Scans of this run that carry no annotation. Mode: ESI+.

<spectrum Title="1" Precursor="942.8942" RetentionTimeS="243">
<mz>229.1537 244.1307 336.1334 366.1400 556.6386 572.2092 611.3442 716.2911 746.3677 756.3563 798.5359 805.5858 828.4193 855.4432 938.5256 939.4362 940.4485 940.5408</mz>
<I>72 58 43 41 36 61 100 35 36 35 41 46 43 46 35 49 72 44</I>
</spectrum>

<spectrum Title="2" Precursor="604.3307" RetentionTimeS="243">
<mz>84.0853 86.1014 110.0775 120.0832 129.1053 155.0838 183.1502 195.0875 200.1743 201.1237 212.1001 217.1340 227.1066 229.1187 229.1553 244.1297 245.1291 263.1415</mz>
<I>44 27 49 31 78 35 41 29 22 36 18 30 16 40 52 100 25 31</I>
</spectrum>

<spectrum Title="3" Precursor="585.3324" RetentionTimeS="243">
<mz>86.1004 120.0851 129.1041 147.1140 157.1349 173.0940 185.1674 187.1167 187.1430 213.1586 215.1373 227.1754 229.1180 229.1550 232.1456 243.1338 244.1295 458.3094</mz>
<I>49 39 23 30 31 44 100 24 56 79 50 36 23 94 27 27 23 39</I>
</spectrum>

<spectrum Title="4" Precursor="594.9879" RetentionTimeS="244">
<mz>86.1040 110.0760 129.1056 147.1163 159.0934 166.0623 204.1344 209.1405 220.1075 237.1336 238.1355 240.1340 251.1505 350.2196 390.2140 554.2480 560.3203 572.2551</mz>
<I>12 26 71 13 34 54 39 33 29 100 10 11 14 31 32 12 11 19</I>
</spectrum>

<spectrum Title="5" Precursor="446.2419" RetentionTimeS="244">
<mz>84.0863 110.0753 129.1052 130.0675 130.0913 143.1207 147.1178 159.0934 166.0635 187.1040 204.1351 209.1400 220.1098 223.1566 237.1336 345.1876 350.2162 390.2102</mz>
<I>23 35 51 28 17 17 29 83 42 23 75 26 40 22 100 19 38 77</I>
</spectrum>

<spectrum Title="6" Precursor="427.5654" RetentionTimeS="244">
<mz>86.1023 120.0834 129.1053 147.1151 156.0766 162.0910 207.1135 208.1167 215.1401 226.1199 233.1639 235.1138 244.1279 244.1665 249.1214 253.1302 277.1205 414.2256</mz>
<I>15 100 40 11 23 15 92 17 39 12 13 14 16 35 17 11 12 16</I>
</spectrum>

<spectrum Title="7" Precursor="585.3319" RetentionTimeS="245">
<mz>86.1015 120.0838 129.1058 130.0890 145.0998 147.1161 173.0950 185.1657 186.1656 213.1614 214.1632 215.1401 229.1563 243.1343 314.2084 347.2297 377.1475 462.2529</mz>
<I>12 19 8 6 10 10 21 100 13 62 11 7 19 6 11 11 7 7</I>
</spectrum>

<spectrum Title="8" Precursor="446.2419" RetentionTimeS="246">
<mz>84.0879 86.1016 110.0751 129.1055 130.0903 147.1156 159.0933 166.0641 201.1248 204.1346 209.1403 220.1084 237.1360 238.1357 251.1483 275.2072 350.2193 390.2093</mz>
<I>16 15 39 58 16 28 100 48 19 68 23 21 71 18 19 14 26 62</I>
</spectrum>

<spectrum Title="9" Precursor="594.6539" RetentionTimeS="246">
<mz>84.0863 129.1044 159.0924 166.0630 185.1667 204.1346 209.1443 220.1082 237.1355 238.1366 240.1377 390.2090 462.2597 554.2446 555.2460 556.2390 572.2529 573.2685</mz>
<I>4 9 5 8 4 6 3 4 23 5 4 9 3 100 32 7 9 3</I>
</spectrum>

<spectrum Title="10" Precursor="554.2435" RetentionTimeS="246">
<mz>86.1022 120.0825 129.1055 132.1077 136.0775 148.0065 187.1470 211.1439 229.1549 500.2112 518.2253 519.2259 534.2098 536.2341 537.2405 538.2256 552.2350 554.2435</mz>
<I>3 3 4 2 2 5 2 2 3 4 13 5 2 40 10 3 3 100</I>
</spectrum>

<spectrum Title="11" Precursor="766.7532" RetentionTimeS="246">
<mz>201.1214 203.1020 237.1353 263.1451 337.2588 403.1947 462.2661 463.2671 464.2631 480.2759 481.2812 502.2599 520.2671 521.2653 538.2822 594.9845 647.3555 764.3797</mz>
<I>11 17 33 11 19 24 71 21 14 100 30 18 19 14 45 16 13 19</I>
</spectrum>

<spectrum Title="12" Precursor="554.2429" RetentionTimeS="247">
<mz>110.0744 120.0836 148.0072 199.1816 462.2617 500.2108 501.2093 518.1724 518.2228 519.2255 520.2204 534.1964 536.2335 537.2357 538.2330 545.7380 552.2391 554.2444</mz>
<I>1 1 4 1 1 4 2 1 10 3 2 2 35 9 3 1 2 100</I>
</spectrum>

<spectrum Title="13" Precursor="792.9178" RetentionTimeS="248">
<mz>337.2551 355.2631 462.2648 463.2658 464.2612 480.2766 481.2807 482.2812 498.2885 499.2904 500.2852 502.2489 516.3013 517.3003 520.2747 538.2790 539.2856 540.2789</mz>
<I>8 4 37 16 5 100 30 8 12 5 4 4 10 5 5 72 18 7</I>
</spectrum>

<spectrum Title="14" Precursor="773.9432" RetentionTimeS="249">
<mz>126.0248 337.2466 355.2613 462.2655 463.2698 480.2762 481.2800 482.2777 483.2852 498.2870 499.2906 516.2971 517.3023</mz>
<I>2 3 3 21 7 100 33 7 2 13 5 15 5</I>
</spectrum>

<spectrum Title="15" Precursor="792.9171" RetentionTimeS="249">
<mz>126.0272 337.2472 355.2589 462.2639 463.2708 464.2663 480.2760 481.2792 482.2778 483.2716 498.2862 499.2883 500.2126 516.2953 517.3054 538.2788 539.2812 540.2869</mz>
<I>2 5 3 37 9 3 100 36 10 3 10 3 2 10 2 50 11 2</I>
</spectrum>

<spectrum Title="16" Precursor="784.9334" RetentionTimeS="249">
<mz>337.2476 462.2659 463.2655 480.2765 481.2790 482.2730 484.2823 498.2860 499.2899 502.2582 516.2985 517.2974 520.2668 534.2495 538.2794 539.2801 540.2786</mz>
<I>3 21 8 100 27 10 2 20 3 4 21 6 6 2 86 19 11</I>
</spectrum>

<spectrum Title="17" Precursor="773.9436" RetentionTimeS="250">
<mz>126.0263 355.2610 462.2656 463.2693 480.2761 481.2784 482.2774 498.2853 499.2902 516.2970 517.3022</mz>
<I>3 3 16 4 100 30 8 15 5 10 3</I>
</spectrum>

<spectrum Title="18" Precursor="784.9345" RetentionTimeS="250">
<mz>126.0264 355.2580 462.2648 463.2715 480.2763 481.2784 482.2794 483.2752 498.2872 499.2927 502.2540 516.2936 517.2924 520.2640 538.2780 539.2826 540.2796 541.2897</mz>
<I>4 3 20 7 100 37 8 3 16 5 5 9 4 5 85 30 7 2</I>
</spectrum>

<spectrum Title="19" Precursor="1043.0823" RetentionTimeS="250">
<mz>462.2652 480.2762 481.2779 482.2747 498.2885 499.2863 500.2884 516.2961 517.3034 518.2945 533.3201 538.2820 539.2847 540.2946 1031.5885 1032.5955 1033.6001 1034.6317</mz>
<I>8 100 30 7 23 6 4 39 13 5 4 57 14 7 47 23 14 4</I>
</spectrum>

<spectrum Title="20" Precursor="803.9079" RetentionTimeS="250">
<mz>126.0249 337.2521 355.2693 462.2645 463.2681 480.2739 481.2807 482.2720 498.2815 499.2913 516.1847 516.2963 520.2678 538.2781 539.2867 554.2515 560.2609 689.0051</mz>
<I>5 5 4 30 10 100 37 11 15 7 4 5 4 35 9 4 7 5</I>
</spectrum>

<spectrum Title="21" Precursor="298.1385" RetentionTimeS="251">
<mz>93.0809 145.1069 149.1213 157.1029 159.1183 163.9696 181.1017 181.9786 199.1192 199.9913 201.9901 215.1841 217.9988 240.9945 251.1715 252.1919 271.2066 294.0487</mz>
<I>5 8 6 8 6 33 6 32 6 100 7 7 49 9 6 10 6 5</I>
</spectrum>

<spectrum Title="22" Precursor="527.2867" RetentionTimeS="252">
<mz>126.0251 148.0071 159.1179 161.1352 337.2503 338.2532 355.2650 395.2515 462.2647 463.2754 480.2760 481.2761 484.2439 502.2572 503.2611 518.2343 520.2696 521.2703</mz>
<I>76 100 12 13 51 13 25 15 82 13 91 27 16 62 16 12 71 24</I>
</spectrum>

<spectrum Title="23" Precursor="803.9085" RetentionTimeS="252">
<mz>126.0264 261.1722 337.2488 341.2173 462.2661 463.2657 478.2548 480.2745 481.2816 482.2746 498.2876 516.2946 520.2628 538.2743 539.2801 540.2905 560.2555 803.9174</mz>
<I>6 3 3 3 33 9 4 100 26 8 19 4 4 25 9 4 5 3</I>
</spectrum>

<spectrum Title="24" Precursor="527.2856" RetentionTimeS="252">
<mz>126.0248 148.0052 208.0620 229.1514 319.2433 337.2502 355.2694 356.2676 460.2467 462.2641 463.2634 480.2745 481.2697 484.2450 502.2550 503.2591 520.2582 521.2668</mz>
<I>100 94 21 14 20 40 21 14 16 53 20 66 23 17 65 16 42 24</I>
</spectrum>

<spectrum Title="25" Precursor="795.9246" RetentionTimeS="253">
<mz>126.0255 337.2501 356.2627 462.2631 463.2689 480.2771 481.2790 482.2791 496.2682 498.2878 499.2827 516.2967 520.2661 536.2628 537.2639 538.2798 539.2800 540.2858</mz>
<I>7 8 3 29 9 100 35 10 5 17 4 5 3 13 3 69 16 8</I>
</spectrum>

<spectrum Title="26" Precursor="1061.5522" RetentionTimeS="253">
<mz>462.2701 480.2753 481.2806 482.2760 496.2730 498.2865 514.2797 515.2842 516.2967 517.2972 536.2587 538.2778 539.2800 1029.5785 1031.5950 1032.5944 1053.5671 1054.5845</mz>
<I>16 100 36 12 10 43 18 8 24 11 17 60 18 8 9 15 14 12</I>
</spectrum>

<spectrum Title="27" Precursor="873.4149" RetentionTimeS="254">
<mz>126.0246 355.2650 388.0971 462.2643 463.2756 478.2652 480.2769 481.2769 482.2784 498.2825 501.1820 514.2787 536.2550 538.2769 572.2180 573.2116 643.2543 644.2553</mz>
<I>13 13 29 32 26 13 100 39 17 16 50 11 15 14 58 16 55 21</I>
</spectrum>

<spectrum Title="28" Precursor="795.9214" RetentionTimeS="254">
<mz>126.0247 355.2648 462.2646 463.2702 480.2756 481.2779 482.2719 483.2816 496.2685 498.2900 499.2843 514.2747 520.2692 536.2631 537.2641 538.2794 539.2824 540.2811</mz>
<I>6 9 29 16 100 48 10 5 8 22 6 6 8 24 7 78 24 7</I>
</spectrum>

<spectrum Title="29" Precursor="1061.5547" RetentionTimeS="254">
<mz>462.2622 480.2741 481.2783 482.2729 496.2685 498.2849 499.2840 514.2873 515.2896 516.2992 536.2609 538.2794 539.2805 804.4177 1031.5791 1032.6033 1051.5366 1053.5730</mz>
<I>15 100 31 14 11 52 15 27 21 34 39 71 16 14 24 15 13 20</I>
</spectrum>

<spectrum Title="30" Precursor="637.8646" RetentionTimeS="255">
<mz>86.1014 171.1496 199.1455 199.1801 213.1599 227.1746 228.1787 229.1552 281.2203 314.1679 326.2409 327.2462 397.3172 413.2356 425.3096 426.3127 489.3058 588.3744</mz>
<I>8 7 11 55 7 100 12 14 7 31 55 11 8 15 19 7 8 7</I>
</spectrum>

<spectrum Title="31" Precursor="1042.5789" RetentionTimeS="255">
<mz>462.2665 480.2752 481.2783 496.2737 498.2855 514.2796 515.2841 516.3002 517.2999 533.3230 536.2614 538.2819 539.2842 1029.5759 1030.5684 1031.5933 1032.5961 1033.5803</mz>
<I>19 100 45 19 30 61 8 33 10 9 38 66 23 20 20 73 47 16</I>
</spectrum>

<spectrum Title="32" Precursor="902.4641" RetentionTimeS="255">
<mz>357.2119 358.2145 462.2635 480.2706 481.2781 497.2703 498.2836 502.2664 515.2821 516.2895 517.2927 536.2593 537.2746 538.2791 539.2663 560.2548 900.4554 902.4550</mz>
<I>100 29 7 39 17 8 12 8 9 10 8 10 8 34 13 7 8 19</I>
</spectrum>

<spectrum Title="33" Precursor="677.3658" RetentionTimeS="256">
<mz>120.0850 126.0232 155.0842 156.0899 159.0928 199.1805 201.1253 205.1007 215.1387 227.1731 274.1550 297.1258 298.1311 302.1467 303.1512 451.1988 452.1949 453.2051</mz>
<I>19 11 39 10 10 17 10 13 10 14 10 43 20 42 11 100 16 9</I>
</spectrum>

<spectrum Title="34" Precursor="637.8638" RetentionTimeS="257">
<mz>171.1525 199.1469 199.1818 200.1845 213.1602 227.1749 228.1769 229.1549 263.1370 314.1722 326.2424 327.2462 362.2017 413.2370 425.3085 426.3062 489.3076 588.3684</mz>
<I>8 9 51 5 6 100 12 7 5 8 42 12 6 5 17 6 7 8</I>
</spectrum>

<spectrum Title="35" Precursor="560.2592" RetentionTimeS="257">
<mz>120.0887 126.0284 159.0917 183.1114 185.0945 187.1438 200.1423 215.1360 229.0855 229.1415 480.2859 506.2307 524.2357 536.2336 540.2208 557.2489 558.2430 560.2581</mz>
<I>5 6 5 5 4 5 4 8 4 4 5 4 4 5 4 4 40 100</I>
</spectrum>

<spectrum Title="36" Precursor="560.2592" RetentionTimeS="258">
<mz>86.1015 126.0229 145.1015 159.0959 199.1785 213.0935 215.1403 516.1841 518.2236 522.2228 523.2294 524.2401 534.2016 536.2303 540.2253 557.2487 558.2450 560.2629</mz>
<I>5 6 4 4 3 4 4 4 4 4 4 3 4 5 4 6 51 100</I>
</spectrum>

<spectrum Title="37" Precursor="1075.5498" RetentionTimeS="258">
<mz>462.2642 480.2773 481.2819 496.2796 497.2726 536.2648 537.2691 538.2769 539.2810 540.2705 558.2477 559.2471 560.2578 561.2604 562.2664 999.5026 1073.5385 1075.5604</mz>
<I>19 61 28 12 14 44 16 96 46 15 77 29 100 20 12 12 20 29</I>
</spectrum>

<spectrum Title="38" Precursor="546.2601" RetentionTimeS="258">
<mz>126.0256 148.0052 159.0963 171.1178 229.1543 263.1387 264.1419 462.2617 480.2745 481.2668 484.2452 500.2268 502.2615 518.2234 520.2615 534.2136 535.2120 536.2379</mz>
<I>14 36 8 7 16 100 17 11 13 9 8 10 16 15 11 13 8 18</I>
</spectrum>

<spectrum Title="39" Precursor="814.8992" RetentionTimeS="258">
<mz>126.0252 287.1371 462.2621 463.2591 464.2637 480.2728 481.2784 496.2657 498.2917 520.2551 536.2623 537.2641 538.2798 539.2740 540.2815 555.2456 558.2409 560.2599</mz>
<I>11 11 15 10 11 40 10 15 20 11 45 11 100 41 14 9 11 11</I>
</spectrum>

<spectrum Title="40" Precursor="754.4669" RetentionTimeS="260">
<mz>84.0506 126.0242 136.0807 159.0962 185.1333 211.1450 227.0972 227.1784 243.1351 256.1327 284.1229 300.1472 397.1982 415.2148 416.2276 462.2741 528.2991 536.2705</mz>
<I>13 11 9 13 9 10 9 25 10 12 37 10 10 100 22 9 17 10</I>
</spectrum>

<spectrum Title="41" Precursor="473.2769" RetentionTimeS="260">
<mz>86.1040 102.0416 118.0920 130.0556 132.0152 146.0274 148.0428 187.1422 199.1786 215.1211 229.1045 231.1699 232.1758 243.1163 245.1842 314.0990 438.2271 456.2427</mz>
<I>15 14 11 11 25 14 31 22 17 100 10 39 10 42 12 9 10 22</I>
</spectrum>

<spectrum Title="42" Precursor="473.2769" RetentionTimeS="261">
<mz>86.1001 131.0167 132.0134 148.0398 159.0909 187.1418 199.1817 200.1852 201.1096 215.1220 216.1256 217.1280 229.0997 231.1695 235.1301 243.1158 245.0759 438.2353</mz>
<I>9 10 21 15 8 18 14 10 16 100 12 10 10 8 7 12 9 8</I>
</spectrum>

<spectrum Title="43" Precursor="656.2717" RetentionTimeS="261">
<mz>120.0861 126.0244 136.0779 137.0822 185.1337 199.1837 211.1432 213.1230 215.1443 227.1757 229.1154 233.1667 243.1395 263.1398 284.1956 301.1516 553.2128 572.2521</mz>
<I>23 11 64 17 37 29 11 11 50 18 14 11 13 100 11 17 16 12</I>
</spectrum>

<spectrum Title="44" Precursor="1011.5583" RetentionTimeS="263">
<mz>126.0264 335.2268 337.2468 462.2751 464.2662 478.2616 480.2767 481.2771 496.2066 496.2676 497.2755 498.2900 499.2970 518.2657 520.2661 538.2777 539.2860 560.2469</mz>
<I>5 7 10 17 7 15 61 20 7 100 27 22 6 6 5 11 9 6</I>
</spectrum>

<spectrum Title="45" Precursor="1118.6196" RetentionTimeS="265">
<mz>326.2414 385.1845 425.3096 480.2751 489.3043 513.2394 531.2545 532.2582 533.2624 588.3730 589.3726 694.3141 695.3194 793.3951 794.3934 871.5147 972.5557 1118.6277</mz>
<I>3 3 6 3 5 3 100 29 5 11 3 17 6 5 3 3 4 63</I>
</spectrum>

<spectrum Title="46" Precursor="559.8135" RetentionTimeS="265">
<mz>86.1018 130.0544 147.0786 148.0818 199.1807 227.1759 228.1789 248.1236 256.1447 284.1379 326.2423 385.1843 425.3125 489.3056 513.2424 531.2510 532.2585 558.2438</mz>
<I>14 36 88 14 55 99 17 86 18 50 61 21 25 18 17 69 20 100</I>
</spectrum>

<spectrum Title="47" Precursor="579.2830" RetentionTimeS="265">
<mz>137.0765 159.0938 201.0915 215.1218 229.1562 243.1339 247.1083 403.2268 462.2580 472.2713 536.2360 538.2475 539.2564 540.2583 542.2403 556.2596 557.2651 558.2651</mz>
<I>7 8 5 5 5 5 8 5 4 4 6 71 32 8 5 100 39 8</I>
</spectrum>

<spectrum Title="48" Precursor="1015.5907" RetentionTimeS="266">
<mz>460.2607 462.2679 463.2743 464.2807 465.2852 466.2820 478.2597 479.2657 480.2769 481.2786 482.2820 496.2704 497.2729 498.2848 499.2904 514.2879 516.2980 522.2729</mz>
<I>6 49 12 75 14 7 21 7 100 34 21 60 27 64 13 17 18 6</I>
</spectrum>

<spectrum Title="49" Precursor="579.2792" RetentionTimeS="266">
<mz>127.0887 187.1059 312.1558 519.2346 520.2368 521.2403 536.2358 537.2430 538.2481 539.2499 540.2488 552.2073 554.2383 555.2432 556.1808 556.2616 557.2663 558.2602</mz>
<I>7 5 4 5 20 9 12 4 100 38 7 7 10 7 5 94 32 6</I>
</spectrum>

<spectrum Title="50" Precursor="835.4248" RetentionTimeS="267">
<mz>126.0265 171.1166 203.1060 204.1060 328.2220 337.2406 350.1688 462.2631 464.2837 480.2784 481.2805 538.2746 554.2446 560.2709 578.7932 605.4070 623.4135 637.4303</mz>
<I>11 11 100 17 16 12 12 41 16 28 13 26 20 17 11 12 25 12</I>
</spectrum>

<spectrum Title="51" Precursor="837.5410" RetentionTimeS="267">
<mz>120.0851 129.1077 185.0931 203.1044 261.1554 328.2221 395.2999 411.2568 423.2958 462.2710 480.2822 492.3171 502.2652 510.3373 511.3282 536.2601 554.2451 623.4038</mz>
<I>22 8 10 100 8 9 7 8 8 22 12 10 11 11 8 8 23 18</I>
</spectrum>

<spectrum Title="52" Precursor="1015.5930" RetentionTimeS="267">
<mz>337.2542 460.2508 462.2666 463.2686 464.2783 465.2881 478.2590 480.2762 481.2808 482.2877 496.2735 498.2864 499.2905 500.2896 514.2809 516.2962 517.2971 538.2850</mz>
<I>8 6 98 37 29 6 11 100 28 11 21 66 25 7 9 34 8 10</I>
</spectrum>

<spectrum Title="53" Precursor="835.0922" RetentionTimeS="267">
<mz>120.0850 203.1030 204.1091 319.2393 337.2463 350.1692 462.2628 463.2709 464.2743 480.2793 481.2796 498.2779 516.2927 520.2689 538.2770 554.2496 556.2518 560.2654</mz>
<I>8 100 9 3 5 15 15 4 3 9 2 2 3 2 8 7 3 4</I>
</spectrum>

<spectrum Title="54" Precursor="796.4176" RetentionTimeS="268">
<mz>337.2528 462.2662 463.2742 464.2776 480.2762 481.2781 496.2819 498.2891 499.2886 516.3015 517.3044 520.2605 536.2580 538.2783 539.2797 540.2765 554.2422 560.2654</mz>
<I>16 89 34 24 85 31 11 66 15 31 13 11 19 100 46 12 15 10</I>
</spectrum>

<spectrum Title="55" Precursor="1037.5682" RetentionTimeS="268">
<mz>462.2668 464.2725 480.2805 481.2818 482.2852 498.2866 499.2917 500.2869 516.2961 517.3012 518.3055 538.2803 539.2863 1031.6001 1032.5999 1033.5927 1034.5980 1037.5835</mz>
<I>33 14 48 24 17 64 27 23 75 39 21 100 32 26 18 49 21 15</I>
</spectrum>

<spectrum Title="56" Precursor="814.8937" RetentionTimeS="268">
<mz>337.2497 462.2674 463.2704 464.2850 480.2781 481.2836 498.2869 516.2952 520.2664 536.2701 537.2661 538.2777 539.2794 540.2371 540.2841 554.2596 560.2479 811.8926</mz>
<I>11 34 9 6 21 9 16 8 18 14 6 100 29 6 8 11 7 9</I>
</spectrum>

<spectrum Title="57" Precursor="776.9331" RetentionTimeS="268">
<mz>337.2563 462.2654 463.2694 464.2654 478.2642 480.2743 481.2816 482.2808 496.2739 498.2850 499.2899 500.2906 516.2977 517.3003 520.2682 536.2602 538.2787 539.2797</mz>
<I>9 100 32 17 5 78 22 9 5 75 21 8 34 12 5 5 31 18</I>
</spectrum>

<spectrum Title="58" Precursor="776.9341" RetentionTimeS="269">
<mz>337.2513 338.2531 462.2651 463.2688 464.2709 480.2760 481.2775 482.2784 498.2865 499.2900 500.2880 516.2963 517.2985 518.2980 520.2727 522.2787 538.2788 539.2779</mz>
<I>12 6 100 33 11 65 22 7 66 20 8 34 11 4 4 3 25 10</I>
</spectrum>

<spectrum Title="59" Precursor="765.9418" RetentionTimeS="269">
<mz>337.2527 338.2538 462.2028 462.2662 463.2708 464.2817 465.2795 480.2742 481.2818 482.2850 498.2338 498.2865 499.2934 500.2951 516.2976 517.2984 518.2955 538.2849</mz>
<I>14 7 5 100 31 29 9 64 21 10 4 88 19 6 33 9 5 7</I>
</spectrum>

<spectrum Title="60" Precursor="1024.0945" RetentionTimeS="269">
<mz>462.2669 463.2636 464.2598 480.2802 481.2706 496.2654 497.2701 498.2856 499.2872 500.2881 514.2751 516.2986 517.2983 518.2931 522.2775 538.2881 1015.5971 1016.5947</mz>
<I>33 7 7 35 6 6 7 100 21 18 8 79 27 9 7 9 34 21</I>
</spectrum>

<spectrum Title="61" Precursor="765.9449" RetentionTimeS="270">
<mz>213.1668 337.2530 462.2669 463.1867 463.2676 464.2777 465.2982 480.2780 481.2829 482.2814 483.2909 498.2851 499.2881 500.3025 516.2958 517.2938 518.2875 538.2841</mz>
<I>5 15 100 5 31 25 7 71 29 8 7 76 20 14 38 12 6 5</I>
</spectrum>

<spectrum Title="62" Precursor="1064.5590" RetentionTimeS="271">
<mz>462.2615 463.2700 480.2774 481.2822 498.2866 499.2888 516.3015 517.2946 533.3233 538.2828 539.2820 1031.5938 1032.5988 1033.5859 1051.5275 1053.5768 1054.5886 1061.5582</mz>
<I>50 20 85 23 92 27 100 30 15 54 22 70 32 21 26 24 20 13</I>
</spectrum>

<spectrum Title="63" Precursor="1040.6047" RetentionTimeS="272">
<mz>462.2635 463.2612 480.2750 481.2765 498.2846 499.2888 500.2819 516.2993 517.2980 533.3225 534.3265 538.2809 539.2830 1031.5901 1032.6005 1033.5944 1034.5839 1037.5653</mz>
<I>31 7 33 14 41 12 6 51 10 10 6 32 10 100 46 21 9 5</I>
</spectrum>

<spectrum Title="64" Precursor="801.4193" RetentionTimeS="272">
<mz>337.2509 462.2671 463.2704 464.2641 480.2745 481.2801 482.2720 498.2848 499.2904 500.2835 516.1776 516.2984 517.2990 518.2969 533.3233 538.2833 539.2808 554.2473</mz>
<I>19 100 31 11 79 23 6 61 26 6 4 41 5 4 8 34 11 8</I>
</spectrum>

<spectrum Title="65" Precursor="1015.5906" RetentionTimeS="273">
<mz>319.2444 337.2532 338.2594 462.2657 463.2704 464.2761 480.2754 481.2808 482.2797 483.2819 498.2866 499.2960 500.2863 516.2952 517.3022 519.2998 538.2838 1015.5911</mz>
<I>5 7 4 100 43 9 94 35 9 4 84 19 6 43 24 5 9 4</I>
</spectrum>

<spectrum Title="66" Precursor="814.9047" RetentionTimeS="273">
<mz>462.2656 463.2711 464.2695 480.2733 481.2746 482.2749 498.2833 499.2924 516.2946 517.2905 538.2789 539.2795 540.2770 554.2426 784.8582 793.8791 794.3749 812.4057</mz>
<I>45 19 8 37 10 7 35 11 22 7 100 34 13 11 6 6 7 8</I>
</spectrum>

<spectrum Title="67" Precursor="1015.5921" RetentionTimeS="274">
<mz>247.1110 337.2519 338.2504 462.2672 463.2697 464.2716 480.2751 481.2781 482.2850 484.2460 498.2867 499.2897 500.2870 516.2953 517.2990 518.2940 538.2783 1015.5781</mz>
<I>3 7 5 100 30 15 91 29 11 4 75 15 6 45 20 4 12 4</I>
</spectrum>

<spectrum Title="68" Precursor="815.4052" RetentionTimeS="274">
<mz>126.0266 229.1514 337.2492 462.2622 463.2701 464.2590 480.2798 481.2711 498.2846 500.2100 516.2967 517.2964 520.2693 521.2645 538.2781 539.2787 540.2448 540.2781</mz>
<I>8 9 10 85 17 8 41 15 25 8 22 14 21 12 100 35 11 12</I>
</spectrum>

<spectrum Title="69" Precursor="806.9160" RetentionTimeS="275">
<mz>337.2517 338.2544 462.2655 463.2706 464.2744 480.2772 481.2774 482.2809 498.2860 499.2922 500.2905 516.2960 533.3220 538.2800 539.2806 540.2836 554.2428 560.2629</mz>
<I>10 6 100 26 13 63 21 6 44 13 8 29 8 65 32 8 9 12</I>
</spectrum>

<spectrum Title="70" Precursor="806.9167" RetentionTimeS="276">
<mz>337.2510 462.2650 463.2703 464.2586 480.2763 481.2789 482.2809 498.2874 499.2864 500.2837 516.2953 517.3008 538.2794 539.2871 540.2822 554.2469 560.2607 561.2560</mz>
<I>15 100 41 11 72 28 11 61 31 10 31 11 84 27 9 13 16 15</I>
</spectrum>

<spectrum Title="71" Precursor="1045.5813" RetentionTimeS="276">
<mz>337.2488 462.2635 480.2772 481.2808 498.2853 499.2923 516.2969 517.2991 518.2975 533.3227 534.3206 538.2805 539.2827 1031.5916 1032.5977 1033.5880 1034.5952 1037.5669</mz>
<I>7 33 44 19 77 23 88 17 10 27 14 37 14 100 55 30 7 9</I>
</spectrum>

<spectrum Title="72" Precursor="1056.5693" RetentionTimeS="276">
<mz>462.2640 463.2696 480.2773 498.2894 499.2885 500.2927 516.2974 517.3027 533.3257 538.2792 539.2845 540.2778 1031.5955 1032.5956 1033.6030 1053.5767 1054.5735 1056.5751</mz>
<I>30 9 30 46 17 13 53 12 11 100 39 11 25 17 9 90 48 15</I>
</spectrum>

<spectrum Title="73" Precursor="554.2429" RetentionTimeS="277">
<mz>148.0059 337.2498 413.2629 484.2473 485.2529 500.2153 501.2286 502.2527 516.1924 518.2209 519.2237 520.2647 536.2335 537.2376 538.2397 552.2230 554.2438</mz>
<I>2 1 1 1 1 2 1 1 1 3 1 1 15 4 1 1 100</I>
</spectrum>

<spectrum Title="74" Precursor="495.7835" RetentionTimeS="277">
<mz>126.0264 161.1341 185.1357 199.1460 208.0625 209.1361 213.1627 227.1461 227.1783 229.1578 241.1973 262.1070 319.2408 337.2498 338.2541 462.2671 463.2683 480.2724</mz>
<I>10 4 4 7 14 7 5 13 12 6 5 4 21 59 5 100 20 7</I>
</spectrum>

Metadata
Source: Mus musculus
Instrument: maXis 4G
Study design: Mice were gavaged with vehicle or bile acids (glycocholic, taurocholic, a mix of novel phenylalanocholic, leucocholic and tyrosocholic acids, and PLT). Feces, blood and gut and liver tissues were sampled to follow bile acid metabolism and distribution.
Treatment: PLT bile acid gavage
Extract: methanol-water (7:3)
Material: duodenum
Dataset: Bile acids gavage experiment
Tags: bile acids, mice
Repository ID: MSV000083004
